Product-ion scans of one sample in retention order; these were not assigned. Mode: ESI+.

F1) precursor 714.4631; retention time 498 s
large: m/z 714.461
small: m/z 711.431 / 685.464 / 115.078 / 709.442 / 117.093 / 477.265 / 403.732 / 659.269 / 419.233

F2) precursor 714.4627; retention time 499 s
large: m/z 714.463
small: m/z 685.472 / 685.960 / 233.175 / 664.449 / 477.258 / 304.149 / 108.086 / 709.430 / 664.485

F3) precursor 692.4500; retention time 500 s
large: m/z 692.450
small: m/z 663.436 / 233.175 / 663.950 / 117.089 / 630.080 / 491.282 / 505.301 / 690.840 / 101.093

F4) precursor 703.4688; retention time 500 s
large: m/z 659.286 / 660.282 / 477.261 / 419.224 / 103.038
medium: m/z 361.186 / 535.308 / 699.921 / 701.440 / 226.951

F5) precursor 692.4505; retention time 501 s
large: m/z 692.452
small: m/z 117.091 / 375.199 / 663.449 / 108.085 / 115.077 / 433.240 / 663.949 / 99.094 / 317.166

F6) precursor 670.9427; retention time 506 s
large: m/z 670.943
medium: m/z 641.438
small: m/z 641.941 / 233.182 / 91.056 / 447.276 / 371.237 / 650.746 / 610.077 / 197.122

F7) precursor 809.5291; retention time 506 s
large: m/z 809.527
small: m/z 233.177 / 551.358 / 621.422 / 350.262 / 157.122 / 256.964 / 783.475 / 807.564 / 800.092

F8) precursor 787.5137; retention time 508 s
large: m/z 787.513
small: m/z 313.203 / 758.511 / 754.973 / 333.153 / 233.177 / 95.075 / 707.475 / 534.313 / 681.393

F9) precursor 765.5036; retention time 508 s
large: m/z 765.502
small: m/z 175.135 / 117.089 / 115.074 / 405.210 / 736.503 / 147.065 / 580.836 / 273.204 / 514.944

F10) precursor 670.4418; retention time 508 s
large: m/z 670.439
small: m/z 610.080 / 610.736 / 641.933 / 389.256 / 653.430 / 667.416 / 447.251 / 615.227 / 249.045

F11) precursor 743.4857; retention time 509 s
large: m/z 743.486
small: m/z 108.087 / 166.128 / 117.092 / 714.485 / 115.075 / 144.073 / 172.095 / 327.226 / 683.765

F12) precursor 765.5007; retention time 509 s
large: m/z 765.499
small: m/z 233.175 / 753.458 / 448.304 / 736.497 / 485.364 / 186.125 / 763.421 / 194.107 / 175.130

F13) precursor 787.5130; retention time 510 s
large: m/z 787.509
medium: m/z 406.334
small: m/z 117.092 / 785.987 / 758.503 / 720.589 / 67.056 / 661.447 / 785.516 / 346.184

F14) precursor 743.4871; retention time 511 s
large: m/z 743.484
small: m/z 683.784 / 714.481 / 477.265 / 715.515 / 714.990 / 233.173 / 119.074 / 131.073 / 709.038

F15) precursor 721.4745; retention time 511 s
large: m/z 721.473
small: m/z 664.115 / 157.121 / 87.045 / 389.263 / 665.127 / 108.088 / 494.290 / 471.246 / 186.131

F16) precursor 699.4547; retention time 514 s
large: m/z 699.456
medium: m/z 670.457
small: m/z 117.092 / 301.137 / 108.084 / 305.250 / 447.280 / 640.079 / 233.170 / 389.248

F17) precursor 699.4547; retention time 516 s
large: m/z 699.456
small: m/z 670.453 / 639.752 / 115.078 / 697.422 / 477.301 / 670.959 / 651.416 / 464.755 / 563.334

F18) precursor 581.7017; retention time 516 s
large: m/z 581.698 / 563.376
medium: m/z 425.248 / 579.348 / 202.097 / 453.260 / 117.092 / 320.156 / 327.220 / 301.208

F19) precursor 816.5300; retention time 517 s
large: m/z 816.531
small: m/z 788.533 / 175.135 / 505.329 / 788.028 / 157.123 / 373.218 / 573.649 / 121.088 / 158.069

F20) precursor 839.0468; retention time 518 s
large: m/z 839.047
small: m/z 117.093 / 103.041 / 810.528 / 322.858 / 319.130 / 175.134 / 318.114 / 342.807 / 410.268

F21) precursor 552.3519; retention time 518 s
large: m/z 552.349 / 389.248 / 331.207 / 87.043 / 117.091
medium: m/z 391.195 / 108.082 / 550.630 / 204.100 / 188.094

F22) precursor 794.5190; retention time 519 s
large: m/z 794.517
small: m/z 103.039 / 732.477 / 447.271 / 792.162 / 767.006 / 765.503 / 791.491 / 175.129 / 117.090

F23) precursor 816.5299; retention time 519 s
large: m/z 816.529
small: m/z 563.364 / 117.089 / 739.444 / 791.635 / 814.858 / 787.525 / 735.476 / 225.008 / 809.567

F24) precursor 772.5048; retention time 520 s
large: m/z 772.504
small: m/z 175.131 / 545.382 / 661.419 / 117.091 / 593.374 / 103.039 / 89.069 / 87.043 / 419.228

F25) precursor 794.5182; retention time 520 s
large: m/z 794.515
small: m/z 737.148 / 108.086 / 755.488 / 117.091 / 186.127 / 765.534 / 691.907 / 753.462 / 87.044

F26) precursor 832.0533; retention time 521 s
large: m/z 832.054
medium: m/z 830.531 / 117.089
small: m/z 157.103 / 438.286 / 692.974 / 87.047 / 476.295 / 769.493 / 794.482

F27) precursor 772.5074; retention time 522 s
large: m/z 772.506
small: m/z 108.086 / 743.500 / 115.075 / 186.130 / 157.116 / 313.198 / 117.093 / 389.245 / 109.101

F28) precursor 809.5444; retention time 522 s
large: m/z 809.542
small: m/z 157.101 / 237.180 / 806.017 / 108.088 / 313.200 / 115.076 / 772.595 / 807.530 / 151.093

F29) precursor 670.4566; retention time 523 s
large: m/z 670.456
small: m/z 177.114 / 610.401 / 144.074 / 668.739 / 506.333 / 447.293 / 607.381 / 667.426 / 408.725

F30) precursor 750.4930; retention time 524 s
large: m/z 750.492
small: m/z 748.160 / 747.486 / 747.814 / 186.123 / 109.094 / 433.235 / 117.055 / 693.122 / 492.285

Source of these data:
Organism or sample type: Mus musculus
Mass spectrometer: maXis
Material: feces
Time: d2 before treamtent
Treatment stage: Pre-treatment
Treatment: 6SL in drinking water
Method: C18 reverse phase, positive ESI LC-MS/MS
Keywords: Metabolomics
